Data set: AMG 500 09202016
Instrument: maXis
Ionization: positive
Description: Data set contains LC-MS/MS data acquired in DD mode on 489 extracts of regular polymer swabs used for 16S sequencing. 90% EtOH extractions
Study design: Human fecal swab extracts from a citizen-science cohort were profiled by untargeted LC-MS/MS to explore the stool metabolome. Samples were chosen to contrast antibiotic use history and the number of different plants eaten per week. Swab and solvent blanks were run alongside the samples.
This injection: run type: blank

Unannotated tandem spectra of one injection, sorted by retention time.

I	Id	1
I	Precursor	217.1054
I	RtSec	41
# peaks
99.0473:9
118.9490:14
143.9618:10
143.9940:8
169.9890:18
199.0923:11
217.1026:100
//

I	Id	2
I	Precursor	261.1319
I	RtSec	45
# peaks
81.0714:7
161.8908:11
170.9925:9
171.9229:8
219.9390:11
232.9085:10
247.9544:4
250.0939:7
255.8891:7
259.1078:17
261.1334:100
//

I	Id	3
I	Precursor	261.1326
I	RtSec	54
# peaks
125.0925:7
168.9230:10
175.1519:6
201.9185:5
213.2437:7
225.9569:9
244.9445:15
261.1329:100
//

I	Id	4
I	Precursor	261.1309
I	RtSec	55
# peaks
106.0622:8
152.9319:10
205.9705:7
234.9418:12
250.9647:10
259.1124:15
261.1278:100
//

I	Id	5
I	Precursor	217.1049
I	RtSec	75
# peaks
113.9663:10
133.9295:8
152.9335:10
165.9827:6
172.9600:12
217.1028:100
//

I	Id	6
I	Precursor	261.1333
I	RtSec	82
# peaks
124.0578:11
127.8852:8
151.9314:9
174.9944:15
213.9204:10
261.1338:100
//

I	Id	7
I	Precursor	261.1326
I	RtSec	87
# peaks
81.0735:14
153.0089:9
174.8966:10
186.0062:9
243.2322:6
254.9643:10
256.9559:6
257.7663:4
259.1284:10
261.1345:100
//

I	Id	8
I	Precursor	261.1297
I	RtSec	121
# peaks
151.1501:100
189.8930:67
195.0159:60
211.1361:67
227.0074:83
232.0464:79
237.8986:64
//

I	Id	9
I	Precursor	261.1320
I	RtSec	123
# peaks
83.0592:10
129.0572:11
159.9864:14
197.9449:19
212.8641:12
213.9797:10
218.9950:11
226.9170:15
234.9262:15
234.9543:11
237.9053:11
261.1327:100
//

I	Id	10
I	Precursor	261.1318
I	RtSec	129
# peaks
200.8720:64
207.7841:100
241.0733:82
242.9374:33
//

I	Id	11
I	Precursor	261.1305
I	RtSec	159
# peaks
83.0488:8
172.9541:7
188.0595:6
196.9519:9
198.1386:9
203.1142:7
237.8985:5
243.0890:7
255.9248:9
259.1167:7
261.1324:100
//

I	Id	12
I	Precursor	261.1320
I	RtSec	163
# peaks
131.9587:7
134.9960:14
259.1034:7
261.1314:100
//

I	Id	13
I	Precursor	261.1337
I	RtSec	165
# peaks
89.0794:58
137.1335:55
150.9709:89
172.9328:100
185.0987:42
200.9935:55
219.0428:87
243.1438:37
250.9721:55
254.9586:66
259.1195:89
//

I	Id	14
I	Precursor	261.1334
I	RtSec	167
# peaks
114.9277:15
117.9988:12
174.9918:17
239.0775:12
261.1302:100
//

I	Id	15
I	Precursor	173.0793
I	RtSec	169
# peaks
85.0648:9
104.0040:3
131.9266:26
134.8913:7
148.9786:14
149.9390:12
149.9558:11
150.0146:9
167.9493:17
173.0770:100
//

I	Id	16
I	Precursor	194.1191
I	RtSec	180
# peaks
109.0734:5
133.0874:8
134.1076:15
151.0943:16
151.9484:11
194.1183:100
//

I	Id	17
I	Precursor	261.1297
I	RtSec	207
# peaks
120.0302:11
122.9665:11
171.1088:10
213.9621:14
226.9706:12
230.1512:9
259.0935:11
259.1164:13
261.1328:100
//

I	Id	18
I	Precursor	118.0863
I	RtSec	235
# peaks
94.9408:12
112.9525:7
118.0891:100
//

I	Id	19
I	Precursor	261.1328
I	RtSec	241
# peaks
129.0883:13
204.0682:15
211.8978:18
226.8879:12
261.1317:100
//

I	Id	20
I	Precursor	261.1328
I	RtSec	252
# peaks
116.9520:6
167.1064:9
236.8796:10
244.1969:4
247.2117:6
259.1216:11
261.1338:100
//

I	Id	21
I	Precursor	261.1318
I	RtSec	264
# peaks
144.9817:6
164.0825:12
174.1167:15
195.9564:14
214.8899:10
228.8891:9
236.8838:11
243.1882:12
259.1066:5
261.1304:100
//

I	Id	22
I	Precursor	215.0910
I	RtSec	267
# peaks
112.0714:5
162.8286:28
169.0871:13
192.9138:5
193.9148:12
215.0878:100
//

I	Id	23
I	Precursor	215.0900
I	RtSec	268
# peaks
214.1884:10
214.2198:23
215.0898:100
215.1315:31
//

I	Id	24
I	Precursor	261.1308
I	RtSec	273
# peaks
129.0760:9
159.0802:9
191.1154:11
254.8868:8
259.2488:5
261.1313:100
//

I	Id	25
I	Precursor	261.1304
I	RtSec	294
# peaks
140.9008:9
145.0537:3
261.1307:100
//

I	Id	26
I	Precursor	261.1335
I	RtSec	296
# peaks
131.0677:11
154.9444:7
176.9395:11
251.9066:7
254.9035:8
261.1335:100
//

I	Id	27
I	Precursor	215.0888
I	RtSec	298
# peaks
172.9178:7
215.0893:100
//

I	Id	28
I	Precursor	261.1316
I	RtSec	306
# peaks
158.9100:12
213.9694:9
229.1475:13
230.8774:14
240.8761:4
254.9002:10
255.9078:9
256.9361:13
261.1317:100
//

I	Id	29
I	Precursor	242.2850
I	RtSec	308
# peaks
99.1193:18
132.9606:9
183.1742:7
242.2858:100
//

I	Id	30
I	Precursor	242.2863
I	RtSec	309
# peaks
89.0525:7
100.1164:6
183.1478:10
201.8690:4
231.9025:7
240.1185:5
242.2841:100
//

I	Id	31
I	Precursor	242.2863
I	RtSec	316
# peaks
124.9890:17
130.4813:9
242.2875:100
//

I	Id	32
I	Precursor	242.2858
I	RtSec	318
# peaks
85.1017:6
164.9669:7
235.9908:17
242.2886:100
//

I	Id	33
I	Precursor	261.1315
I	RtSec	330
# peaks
80.9446:12
100.9451:18
118.9661:18
229.1031:14
234.9346:5
259.1102:9
261.1282:100
//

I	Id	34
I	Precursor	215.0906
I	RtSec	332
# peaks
214.2197:14
215.0412:11
215.0902:100
215.1197:15
//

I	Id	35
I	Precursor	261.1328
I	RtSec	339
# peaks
90.9718:8
129.0730:10
218.0720:10
259.1154:19
261.1317:100
//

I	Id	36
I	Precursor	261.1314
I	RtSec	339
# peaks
107.0910:6
221.8886:4
259.1221:11
261.1314:100
//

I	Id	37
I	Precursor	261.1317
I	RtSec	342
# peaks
96.0805:8
186.1411:8
249.8866:6
254.8788:11
261.1298:100
//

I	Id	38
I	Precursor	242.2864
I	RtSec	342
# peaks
85.1030:23
99.0780:12
213.8999:8
219.7774:5
242.2845:100
//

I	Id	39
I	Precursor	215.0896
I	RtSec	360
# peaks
196.1274:8
197.1949:18
215.0884:100
//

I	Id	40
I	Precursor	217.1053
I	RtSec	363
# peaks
136.0076:9
217.1067:100
//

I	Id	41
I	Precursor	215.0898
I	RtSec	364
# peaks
124.1269:4
176.8412:6
215.0889:100
//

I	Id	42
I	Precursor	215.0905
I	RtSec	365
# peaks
192.9181:6
215.0889:100
//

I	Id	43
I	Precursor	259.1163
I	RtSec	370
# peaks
119.9610:10
208.0251:6
225.8845:6
230.2488:15
235.8682:5
259.1150:100
//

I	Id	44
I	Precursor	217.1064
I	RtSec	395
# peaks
216.0969:16
216.1643:15
216.8009:24
217.1073:100
//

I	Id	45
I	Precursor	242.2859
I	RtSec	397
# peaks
85.1027:6
170.1085:7
184.0977:7
207.1363:8
216.1809:11
224.2026:8
242.2862:100
//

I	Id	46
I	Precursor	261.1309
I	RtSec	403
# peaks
80.2493:16
207.1051:5
261.1283:100
//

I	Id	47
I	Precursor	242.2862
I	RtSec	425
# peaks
181.1547:6
185.1329:10
197.1064:11
203.0771:6
242.2872:100
//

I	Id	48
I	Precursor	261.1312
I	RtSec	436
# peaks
161.0990:10
244.9557:8
258.9593:5
259.1105:17
261.1315:100
//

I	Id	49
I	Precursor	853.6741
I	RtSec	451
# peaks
283.2647:3
284.2673:2
311.2957:3
312.2961:2
849.7232:3
850.7309:1
853.6746:100
//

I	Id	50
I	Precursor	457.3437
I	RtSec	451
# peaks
121.1006:8
129.1023:8
133.0581:4
171.1582:7
255.1945:6
322.8381:9
345.1539:12
348.7874:4
384.1904:6
408.4364:4
436.4151:6
455.3161:6
457.3443:100
//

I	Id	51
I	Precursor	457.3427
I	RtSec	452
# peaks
119.0886:9
164.1900:7
173.0792:7
187.0354:9
221.2192:7
222.0558:4
225.8621:8
266.2831:5
268.3019:6
269.1738:4
270.7971:4
289.1613:5
436.4144:8
437.4200:4
454.4258:12
455.3107:8
457.3453:100
//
